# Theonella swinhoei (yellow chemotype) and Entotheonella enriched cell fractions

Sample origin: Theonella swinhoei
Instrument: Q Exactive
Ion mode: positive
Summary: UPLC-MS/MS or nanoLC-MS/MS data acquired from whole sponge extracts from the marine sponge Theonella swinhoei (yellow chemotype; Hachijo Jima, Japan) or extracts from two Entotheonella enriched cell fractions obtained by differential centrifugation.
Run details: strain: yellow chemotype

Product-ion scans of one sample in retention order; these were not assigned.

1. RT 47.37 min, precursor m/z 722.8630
149.023 : 0.65,
157.122 : 0.45,
171.138 : 0.17,
175.133 : 1.00,
199.169 : 0.17,
227.200 : 0.80,
233.175 : 0.42,
301.141 : 0.14,
307.263 : 0.31,
312.326 : 0.30,
356.212 : 0.21,
357.208 : 0.41,
375.220 : 0.15,
413.266 : 0.51

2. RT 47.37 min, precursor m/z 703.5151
149.023 : 1.00,
150.027 : 0.10,
167.034 : 0.10,
175.133 : 0.12,
223.064 : 0.06,
227.201 : 0.08,
285.010 : 0.12,
299.062 : 0.12,
312.326 : 0.08,
355.070 : 0.17,
356.071 : 0.07,
357.068 : 0.05,
359.028 : 0.14,
360.028 : 0.06

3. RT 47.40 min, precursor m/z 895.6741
227.200 : 0.97,
228.204 : 0.19,
255.232 : 1.00,
256.235 : 0.23

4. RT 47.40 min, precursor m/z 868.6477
133.086 : 0.49,
149.023 : 0.61,
157.122 : 0.34,
175.133 : 0.62,
227.200 : 1.00,
228.205 : 0.17,
233.174 : 0.25,
255.232 : 0.50,
299.062 : 0.24,
307.263 : 0.38,
357.210 : 0.17,
363.171 : 0.17,
751.427 : 0.41,
752.430 : 0.21

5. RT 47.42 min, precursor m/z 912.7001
89.060 : 0.04,
95.086 : 0.03,
227.200 : 1.00,
228.204 : 0.14,
255.232 : 0.94,
256.235 : 0.16

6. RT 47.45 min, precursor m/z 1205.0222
89.060 : 0.27,
90.948 : 0.83,
108.959 : 0.36,
113.060 : 0.47,
123.946 : 0.24,
125.961 : 0.29,
129.971 : 0.31,
131.987 : 0.55,
147.982 : 0.31,
151.977 : 0.75,
356.212 : 0.58,
357.209 : 1.00,
371.225 : 0.36,
375.220 : 0.39

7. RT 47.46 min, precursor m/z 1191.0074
90.948 : 0.64,
108.959 : 0.21,
113.977 : 0.21,
129.971 : 0.23,
131.987 : 0.37,
149.023 : 0.51,
151.977 : 0.49,
336.175 : 0.23,
338.195 : 0.28,
339.198 : 0.23,
356.212 : 0.66,
357.209 : 1.00,
374.222 : 0.24,
375.219 : 0.33

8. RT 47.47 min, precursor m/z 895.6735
95.086 : 0.03,
227.200 : 0.99,
228.204 : 0.16,
255.232 : 1.00,
256.235 : 0.16

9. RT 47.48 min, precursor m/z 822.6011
115.076 : 1.00,
117.091 : 0.90,
119.086 : 0.16,
133.086 : 0.31,
149.023 : 0.84,
157.122 : 0.27,
175.133 : 0.49,
184.074 : 0.19,
227.201 : 0.97,
233.174 : 0.17,
283.263 : 0.28,
299.061 : 0.21,
307.263 : 0.31,
468.442 : 0.22

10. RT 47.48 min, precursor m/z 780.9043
167.034 : 0.18,
171.138 : 0.22,
175.133 : 0.50,
219.174 : 0.32,
227.201 : 1.00,
228.204 : 0.18,
233.175 : 0.21,
255.232 : 0.32,
299.061 : 0.15,
307.263 : 0.22,
309.279 : 0.21,
357.209 : 0.17,
393.297 : 0.98,
413.266 : 0.47

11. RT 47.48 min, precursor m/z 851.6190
133.086 : 0.12,
149.023 : 0.38,
157.122 : 0.09,
175.133 : 0.17,
227.200 : 1.00,
228.204 : 0.16,
255.232 : 0.97,
256.235 : 0.19,
299.062 : 0.13,
307.263 : 0.11,
355.070 : 0.10,
359.028 : 0.15,
403.241 : 0.08,
485.318 : 0.08

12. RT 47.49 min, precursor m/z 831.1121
115.076 : 0.97,
117.091 : 1.00,
133.086 : 0.36,
149.023 : 0.72,
157.122 : 0.31,
175.133 : 0.61,
199.169 : 0.18,
219.174 : 0.38,
227.201 : 0.47,
233.175 : 0.25,
307.263 : 0.34,
309.279 : 0.18,
413.266 : 0.34,
441.297 : 0.31

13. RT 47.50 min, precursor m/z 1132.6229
212.103 : 1.00,
241.082 : 0.26,
243.110 : 0.31,
258.108 : 0.68,
259.091 : 0.49,
259.169 : 0.45,
276.118 : 0.28,
316.165 : 0.37,
340.162 : 0.59,
355.125 : 0.31,
390.162 : 0.25,
453.162 : 0.27,
470.188 : 0.26,
487.214 : 0.70

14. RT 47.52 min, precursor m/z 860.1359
133.086 : 0.37,
149.023 : 0.89,
157.122 : 0.26,
163.112 : 0.29,
175.133 : 0.48,
219.174 : 0.23,
301.141 : 0.22,
307.263 : 0.31,
357.209 : 0.24,
413.266 : 0.56,
415.177 : 1.00,
469.328 : 0.64,
471.238 : 0.61,
527.301 : 0.53

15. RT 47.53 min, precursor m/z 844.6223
175.133 : 0.94,
219.174 : 0.50,
227.201 : 0.46,
233.175 : 0.46,
299.062 : 0.40,
307.263 : 1.00,
323.094 : 0.45,
337.182 : 0.36,
356.212 : 0.48,
357.205 : 0.55,
389.161 : 0.35,
457.264 : 0.60,
619.370 : 0.59,
724.399 : 0.52

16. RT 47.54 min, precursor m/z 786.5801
175.133 : 0.48,
184.073 : 0.19,
227.200 : 0.43,
233.174 : 0.22,
307.263 : 0.31,
334.156 : 0.16,
336.174 : 0.61,
337.180 : 0.19,
338.191 : 0.42,
339.197 : 0.31,
356.212 : 0.41,
357.209 : 1.00,
375.219 : 0.26,
394.300 : 0.18

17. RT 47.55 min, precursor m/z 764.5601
109.102 : 0.13,
113.060 : 0.29,
115.076 : 0.91,
117.091 : 1.00,
133.086 : 0.22,
149.023 : 0.42,
157.122 : 0.24,
175.133 : 0.37,
184.073 : 0.27,
227.200 : 0.25,
238.253 : 0.21,
252.268 : 0.17,
255.232 : 0.18,
342.300 : 0.13

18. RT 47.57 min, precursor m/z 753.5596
157.122 : 0.13,
171.138 : 0.09,
175.133 : 0.34,
227.200 : 1.00,
228.204 : 0.17,
233.175 : 0.18,
255.232 : 0.12,
283.263 : 0.13,
307.263 : 0.13,
312.326 : 0.19,
357.208 : 0.28,
363.336 : 0.60,
364.340 : 0.17,
371.225 : 0.10

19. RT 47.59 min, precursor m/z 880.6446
123.117 : 0.14,
133.086 : 0.48,
149.023 : 0.55,
157.122 : 0.22,
173.059 : 0.15,
175.133 : 0.39,
225.043 : 0.20,
227.201 : 1.00,
255.232 : 0.82,
299.062 : 0.24,
307.263 : 0.33,
357.210 : 0.14,
359.029 : 0.17,
485.318 : 0.20

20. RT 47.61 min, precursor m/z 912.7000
71.086 : 0.03,
81.070 : 0.04,
87.045 : 0.04,
89.060 : 0.07,
91.058 : 0.03,
95.086 : 0.04,
113.060 : 0.04,
199.169 : 0.07,
227.201 : 1.00,
228.204 : 0.13,
255.232 : 0.83,
256.235 : 0.14,
283.263 : 0.05

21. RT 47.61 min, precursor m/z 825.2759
175.133 : 0.79,
184.073 : 0.22,
227.201 : 1.00,
228.205 : 0.21,
233.174 : 0.33,
255.231 : 0.20,
299.061 : 0.16,
307.263 : 0.51,
357.208 : 0.20,
369.336 : 0.16,
403.241 : 0.23,
468.442 : 0.18,
749.411 : 0.44,
753.438 : 0.18

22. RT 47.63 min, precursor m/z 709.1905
149.023 : 0.12,
157.122 : 0.11,
171.138 : 0.21,
175.133 : 0.33,
199.169 : 0.09,
227.201 : 1.00,
228.204 : 0.19,
233.175 : 0.14,
255.232 : 0.08,
264.268 : 0.06,
283.263 : 0.28,
284.266 : 0.07,
307.263 : 0.07,
413.266 : 0.10

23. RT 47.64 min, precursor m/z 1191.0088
90.948 : 0.58,
108.959 : 0.22,
125.961 : 0.18,
129.971 : 0.24,
131.987 : 0.41,
149.023 : 0.34,
151.977 : 0.50,
336.174 : 0.21,
338.196 : 0.27,
339.197 : 0.22,
356.212 : 0.59,
357.209 : 1.00,
374.222 : 0.22,
375.220 : 0.32

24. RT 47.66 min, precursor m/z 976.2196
149.024 : 0.36,
175.133 : 0.37,
219.174 : 0.59,
225.042 : 0.40,
227.200 : 0.42,
259.169 : 0.74,
264.269 : 0.48,
299.062 : 0.61,
307.264 : 0.58,
357.209 : 0.46,
407.248 : 0.39,
415.175 : 1.00,
471.238 : 0.65,
527.301 : 0.64

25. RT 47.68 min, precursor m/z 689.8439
149.023 : 0.08,
157.122 : 0.07,
171.138 : 0.84,
172.141 : 0.09,
175.133 : 0.19,
227.201 : 0.55,
233.174 : 0.08,
283.263 : 0.14,
299.061 : 0.11,
301.059 : 0.09,
309.279 : 1.00,
310.282 : 0.22,
355.070 : 0.07,
357.068 : 0.10

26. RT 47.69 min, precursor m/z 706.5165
99.081 : 0.25,
108.086 : 0.09,
113.060 : 0.14,
115.076 : 0.73,
117.091 : 0.93,
133.086 : 0.13,
149.023 : 0.51,
157.122 : 0.18,
171.138 : 0.20,
175.133 : 0.30,
227.200 : 1.00,
241.216 : 0.16,
255.232 : 0.09,
283.263 : 0.22

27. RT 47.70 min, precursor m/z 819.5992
175.133 : 0.25,
219.174 : 1.00,
220.178 : 0.24,
285.009 : 0.37,
299.062 : 0.49,
300.062 : 0.17,
307.263 : 0.23,
355.070 : 0.38,
356.071 : 0.16,
359.029 : 0.49,
360.028 : 0.17,
369.336 : 0.17,
427.246 : 0.20,
429.261 : 0.33

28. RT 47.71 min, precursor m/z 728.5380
157.122 : 0.29,
167.034 : 0.80,
175.133 : 0.77,
227.201 : 0.25,
233.175 : 0.35,
299.062 : 0.27,
307.263 : 0.25,
339.198 : 0.29,
356.212 : 0.43,
357.209 : 1.00,
358.212 : 0.26,
359.209 : 0.28,
369.336 : 0.24,
433.246 : 0.26

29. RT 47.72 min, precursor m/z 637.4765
133.086 : 0.10,
149.023 : 0.18,
157.122 : 0.20,
175.133 : 0.51,
227.200 : 0.27,
233.175 : 0.22,
250.253 : 0.15,
251.256 : 0.08,
264.268 : 1.00,
265.272 : 0.74,
278.284 : 0.57,
279.287 : 0.51,
312.326 : 0.16,
563.376 : 0.09

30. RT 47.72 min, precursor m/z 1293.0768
90.948 : 0.66,
113.060 : 0.74,
131.987 : 0.34,
151.977 : 0.75,
259.169 : 0.41,
336.173 : 0.40,
338.190 : 0.34,
356.212 : 0.34,
357.209 : 0.97,
369.336 : 0.39,
375.217 : 0.33,
384.243 : 0.57,
385.240 : 1.00,
403.251 : 0.42

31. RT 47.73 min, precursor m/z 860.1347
133.086 : 0.26,
149.023 : 0.58,
163.112 : 0.31,
175.133 : 0.34,
219.174 : 0.26,
301.141 : 0.22,
307.263 : 0.21,
413.266 : 0.64,
414.271 : 0.21,
415.177 : 1.00,
469.329 : 0.68,
470.333 : 0.24,
471.237 : 0.67,
527.300 : 0.52

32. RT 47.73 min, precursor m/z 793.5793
113.060 : 0.10,
115.076 : 0.31,
117.091 : 0.33,
133.086 : 0.10,
149.023 : 1.00,
150.027 : 0.07,
157.122 : 0.10,
167.034 : 0.15,
175.133 : 0.18,
227.201 : 0.19,
307.263 : 0.08,
369.336 : 0.09,
370.340 : 0.09,
409.329 : 0.26

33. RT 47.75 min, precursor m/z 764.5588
108.086 : 0.10,
109.102 : 0.12,
113.060 : 0.27,
115.076 : 0.82,
117.091 : 1.00,
133.086 : 0.20,
149.023 : 0.33,
157.122 : 0.23,
175.133 : 0.33,
184.074 : 0.19,
227.200 : 0.19,
238.253 : 0.12,
307.263 : 0.15,
342.300 : 0.09

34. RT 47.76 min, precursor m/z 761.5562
157.122 : 0.18,
171.138 : 0.19,
175.133 : 0.45,
184.073 : 0.52,
199.169 : 0.45,
227.200 : 1.00,
233.174 : 0.16,
238.253 : 0.18,
299.062 : 0.25,
307.263 : 0.46,
309.278 : 0.23,
342.301 : 0.22,
359.028 : 0.19,
369.336 : 0.18

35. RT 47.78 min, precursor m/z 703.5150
149.023 : 1.00,
150.027 : 0.10,
167.034 : 0.11,
175.133 : 0.18,
223.063 : 0.08,
225.043 : 0.08,
227.200 : 0.33,
241.216 : 0.20,
285.009 : 0.16,
299.061 : 0.16,
312.326 : 0.10,
355.070 : 0.19,
356.070 : 0.09,
359.028 : 0.19

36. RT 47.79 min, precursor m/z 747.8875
157.122 : 0.12,
175.133 : 0.32,
184.073 : 0.20,
227.201 : 0.16,
233.175 : 0.12,
299.062 : 0.12,
307.263 : 0.11,
314.269 : 0.14,
328.284 : 1.00,
329.288 : 0.12,
340.284 : 0.11,
342.300 : 0.30,
413.266 : 0.12,
415.175 : 0.09

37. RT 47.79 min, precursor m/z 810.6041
113.060 : 0.20,
115.076 : 0.40,
117.091 : 0.44,
127.112 : 0.13,
133.086 : 0.16,
149.023 : 1.00,
150.027 : 0.08,
157.122 : 0.15,
167.034 : 0.10,
175.133 : 0.32,
227.200 : 0.12,
233.175 : 0.12,
307.263 : 0.13,
363.338 : 0.06

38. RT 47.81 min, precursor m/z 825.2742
175.133 : 0.92,
184.074 : 0.26,
227.201 : 1.00,
228.204 : 0.24,
233.175 : 0.51,
255.232 : 0.21,
299.062 : 0.28,
307.263 : 0.79,
337.181 : 0.31,
357.209 : 0.33,
368.143 : 0.26,
369.336 : 0.61,
385.240 : 0.58,
749.411 : 0.53

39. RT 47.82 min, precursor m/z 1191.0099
90.948 : 0.55,
113.977 : 0.20,
129.971 : 0.20,
131.987 : 0.34,
149.023 : 0.24,
151.977 : 0.43,
336.175 : 0.19,
338.196 : 0.25,
339.198 : 0.22,
356.212 : 0.68,
357.209 : 1.00,
358.212 : 0.21,
374.222 : 0.23,
375.220 : 0.33

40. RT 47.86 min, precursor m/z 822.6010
115.076 : 1.00,
117.091 : 0.99,
133.086 : 0.36,
149.023 : 0.70,
157.122 : 0.31,
175.133 : 0.56,
184.074 : 0.22,
219.175 : 0.24,
227.201 : 0.98,
255.232 : 0.33,
299.062 : 0.34,
307.263 : 0.32,
359.028 : 0.23,
369.337 : 0.28

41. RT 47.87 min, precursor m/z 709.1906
149.023 : 0.18,
157.122 : 0.16,
171.138 : 0.19,
175.133 : 0.41,
227.201 : 1.00,
228.204 : 0.17,
233.174 : 0.17,
255.232 : 0.10,
264.268 : 0.28,
278.284 : 0.09,
283.262 : 0.24,
299.258 : 0.09,
307.263 : 0.10,
340.357 : 0.10

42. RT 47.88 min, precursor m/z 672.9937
227.200 : 0.50,
228.204 : 0.09,
233.175 : 0.08,
285.009 : 0.07,
299.061 : 0.07,
307.263 : 0.05,
309.279 : 1.00,
310.282 : 0.21,
312.325 : 0.06,
338.341 : 0.07,
355.070 : 0.08,
356.070 : 0.07,
357.068 : 0.09,
576.497 : 0.08

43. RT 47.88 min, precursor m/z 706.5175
99.081 : 0.28,
108.086 : 0.14,
115.076 : 0.79,
117.091 : 1.00,
133.086 : 0.13,
149.023 : 0.34,
157.122 : 0.21,
171.138 : 0.21,
175.133 : 0.36,
227.200 : 0.96,
241.216 : 0.21,
255.232 : 0.16,
264.268 : 0.16,
283.263 : 0.16

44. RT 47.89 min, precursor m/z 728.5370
157.122 : 0.08,
167.034 : 0.17,
175.133 : 0.19,
233.175 : 0.09,
299.061 : 0.07,
307.263 : 0.07,
339.198 : 0.07,
340.357 : 1.00,
356.212 : 0.10,
357.209 : 0.27,
359.028 : 0.07,
359.209 : 0.07,
369.336 : 0.11,
433.246 : 0.10

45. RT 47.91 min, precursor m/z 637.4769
133.086 : 0.07,
149.023 : 0.13,
157.122 : 0.15,
175.133 : 0.35,
227.200 : 0.15,
233.175 : 0.15,
264.269 : 1.00,
265.272 : 0.81,
266.275 : 0.10,
278.284 : 0.33,
279.288 : 0.31,
416.148 : 0.15,
429.233 : 0.30,
430.237 : 0.09

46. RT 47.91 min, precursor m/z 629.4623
175.133 : 0.26,
227.201 : 1.00,
228.204 : 0.19,
233.175 : 0.14,
264.268 : 0.05,
285.009 : 0.04,
291.216 : 0.03,
299.061 : 0.04,
307.263 : 0.04,
355.070 : 0.05,
413.266 : 0.08,
531.168 : 0.04,
627.471 : 0.11

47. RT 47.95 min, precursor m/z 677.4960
95.086 : 0.13,
97.065 : 0.23,
99.081 : 0.31,
101.097 : 0.12,
108.086 : 0.13,
113.060 : 0.14,
115.076 : 0.74,
117.091 : 1.00,
157.122 : 0.19,
175.133 : 0.33,
184.073 : 0.39,
227.200 : 0.14,
268.263 : 0.19,
340.357 : 0.45

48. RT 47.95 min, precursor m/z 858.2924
227.200 : 0.09,
233.175 : 0.13,
299.062 : 0.13,
301.141 : 0.19,
307.263 : 0.21,
401.160 : 0.14,
413.266 : 0.80,
414.271 : 0.18,
467.103 : 0.28,
468.103 : 0.18,
469.101 : 0.12,
469.329 : 1.00,
470.333 : 0.25,
856.209 : 0.22

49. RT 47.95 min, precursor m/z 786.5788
175.133 : 0.33,
227.201 : 0.24,
233.175 : 0.17,
307.263 : 0.19,
336.174 : 0.33,
338.191 : 0.22,
339.197 : 0.19,
340.357 : 1.00,
341.361 : 0.29,
356.212 : 0.20,
357.208 : 0.62,
369.336 : 0.24,
394.301 : 0.18,
433.246 : 0.20

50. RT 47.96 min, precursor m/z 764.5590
108.086 : 0.12,
109.102 : 0.15,
113.060 : 0.29,
115.076 : 0.90,
117.091 : 1.00,
133.086 : 0.25,
149.023 : 0.52,
157.122 : 0.21,
175.133 : 0.39,
184.073 : 0.21,
227.201 : 0.18,
233.175 : 0.12,
307.263 : 0.15,
342.300 : 0.23

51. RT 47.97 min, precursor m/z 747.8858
157.122 : 0.07,
175.133 : 0.18,
184.073 : 0.08,
225.042 : 0.05,
227.201 : 0.10,
233.175 : 0.08,
299.062 : 0.07,
307.263 : 0.07,
328.285 : 1.00,
329.288 : 0.14,
342.300 : 0.36,
359.028 : 0.05,
361.026 : 0.05,
413.266 : 0.06

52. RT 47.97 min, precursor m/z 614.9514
175.133 : 0.44,
185.154 : 0.09,
227.201 : 0.58,
228.204 : 0.14,
233.175 : 0.21,
255.232 : 0.06,
264.269 : 1.00,
265.272 : 0.17,
278.284 : 0.36,
307.264 : 0.07,
357.068 : 0.07,
362.139 : 0.06,
517.195 : 0.15,
613.339 : 0.07

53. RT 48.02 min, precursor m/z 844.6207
175.133 : 0.72,
219.174 : 0.36,
225.042 : 0.32,
233.174 : 0.39,
299.061 : 0.44,
307.263 : 1.00,
356.213 : 0.40,
357.211 : 0.52,
359.028 : 0.33,
367.229 : 0.31,
369.336 : 0.65,
385.240 : 0.68,
485.328 : 0.42,
523.473 : 0.67

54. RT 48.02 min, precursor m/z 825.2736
175.133 : 0.06,
227.201 : 0.97,
228.204 : 0.17,
255.232 : 1.00,
256.235 : 0.20,
307.263 : 0.05,
367.229 : 0.03,
369.336 : 0.09,
385.240 : 0.09,
523.472 : 0.04

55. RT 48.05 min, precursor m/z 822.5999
115.076 : 0.17,
117.091 : 0.17,
133.086 : 0.05,
149.023 : 0.10,
157.122 : 0.05,
175.133 : 0.08,
227.201 : 1.00,
255.232 : 0.91,
299.062 : 0.05,
299.258 : 0.07,
328.284 : 0.07,
451.154 : 0.04,
468.158 : 0.05,
523.473 : 0.05

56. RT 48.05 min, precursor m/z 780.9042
175.133 : 0.41,
227.200 : 0.48,
233.175 : 0.19,
252.268 : 0.18,
253.272 : 0.12,
255.232 : 0.10,
283.263 : 0.12,
299.062 : 0.10,
307.263 : 0.20,
340.357 : 0.14,
359.028 : 0.22,
393.297 : 1.00,
413.266 : 0.40,
522.524 : 0.20

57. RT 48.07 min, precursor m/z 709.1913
149.023 : 0.13,
157.122 : 0.20,
171.138 : 0.12,
175.133 : 0.50,
227.201 : 1.00,
228.204 : 0.18,
233.174 : 0.23,
255.232 : 0.10,
283.262 : 0.16,
299.258 : 0.11,
307.263 : 0.11,
340.357 : 0.90,
341.360 : 0.16,
521.457 : 0.09

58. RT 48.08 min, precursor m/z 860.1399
133.086 : 0.47,
149.023 : 0.69,
157.122 : 0.29,
175.133 : 0.56,
225.043 : 0.27,
299.061 : 0.38,
301.141 : 0.32,
307.263 : 0.40,
413.266 : 0.94,
414.270 : 0.36,
415.178 : 0.38,
469.329 : 1.00,
470.333 : 0.38,
471.238 : 0.29

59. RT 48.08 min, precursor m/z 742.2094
167.055 : 0.28,
175.133 : 0.51,
227.200 : 0.45,
285.009 : 0.29,
299.062 : 1.00,
300.062 : 0.26,
313.273 : 0.47,
339.198 : 0.27,
340.357 : 0.32,
355.070 : 0.33,
356.212 : 0.44,
357.209 : 0.84,
359.028 : 0.73,
523.472 : 0.30

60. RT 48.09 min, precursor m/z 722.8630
157.122 : 0.19,
175.133 : 0.46,
213.185 : 0.16,
227.200 : 0.32,
233.174 : 0.20,
255.232 : 0.31,
313.273 : 1.00,
314.277 : 0.21,
357.209 : 0.19,
369.336 : 0.19,
384.243 : 0.17,
385.240 : 0.22,
523.472 : 0.16,
535.472 : 0.19
